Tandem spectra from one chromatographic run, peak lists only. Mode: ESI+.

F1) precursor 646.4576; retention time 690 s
467.311  100
632.424  91
467.817  87
389.261  81
331.212  80
157.107  76
632.090  75
438.792  72
554.391  69
447.286  63
215.145  62

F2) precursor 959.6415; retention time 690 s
959.646  100
603.540  13
604.539  10
591.378  7
200.121  6
765.507  5
957.675  4
533.337  4
417.246  4
605.544  4
823.539  4
606.555  3
157.124  3
957.147  3

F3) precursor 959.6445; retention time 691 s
959.642  100
603.538  20
604.544  18
117.088  7
87.045  6
649.417  5
957.168  4
957.683  4
475.288  4
417.246  4
707.452  4
533.337  3
679.476  3
823.538  3

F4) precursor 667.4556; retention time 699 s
667.453  100
380.250  7
351.227  4
409.280  4

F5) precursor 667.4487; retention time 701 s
667.451  100
651.773  5
621.423  5
651.427  4
510.345  4
447.300  4
481.807  4
467.316  3
496.328  3

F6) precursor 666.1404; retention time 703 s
651.431  100
505.343  97
651.774  92
467.307  81
438.288  53

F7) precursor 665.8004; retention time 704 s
505.348  100
651.432  90
652.106  73
438.788  63
603.419  58
115.965  57
117.092  54
475.290  53
423.266  52
662.905  50

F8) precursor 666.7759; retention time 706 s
666.768  100
99.077  12
467.311  11
313.200  11
429.282  11
389.249  11
475.290  10
409.277  10

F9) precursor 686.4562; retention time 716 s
686.455  100
670.786  9
684.440  7
683.443  7
591.367  6
533.341  5
649.422  4
394.233  4
423.268  4
671.101  3

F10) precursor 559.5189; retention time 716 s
559.520  100
559.415  2
559.376  2
559.295  2

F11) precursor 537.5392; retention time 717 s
282.281  100
299.308  25
283.284  17
281.297  14
300.310  5
537.536  4
535.332  3

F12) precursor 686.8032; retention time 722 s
686.805  100
409.270  5
447.290  4
679.463  3
671.120  3
683.440  3

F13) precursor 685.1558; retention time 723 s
438.793  100
438.282  87
683.443  87
467.325  72
496.834  65

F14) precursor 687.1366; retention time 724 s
687.139  100
685.437  16
684.443  4
389.257  3
679.461  3
496.837  3
621.433  3
554.874  3
554.375  3

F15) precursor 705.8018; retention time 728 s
705.805  100
690.815  18
452.285  17
690.135  12
690.472  9
703.555  8
481.297  8
533.340  7

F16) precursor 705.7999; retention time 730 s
705.801  100
690.809  7
690.119  6
423.269  6
690.459  6
452.289  6
394.246  6
539.351  6
703.563  5
385.246  5
690.170  4
481.303  4
649.422  4
533.327  4

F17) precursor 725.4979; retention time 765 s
725.495  100
661.544  14

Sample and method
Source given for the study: food metagenome
Acquired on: maXis
Extract: ethanol
Method: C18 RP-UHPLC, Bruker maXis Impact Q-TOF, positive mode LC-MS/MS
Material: food and beverage
Title: Global Foodomics dataset 3500
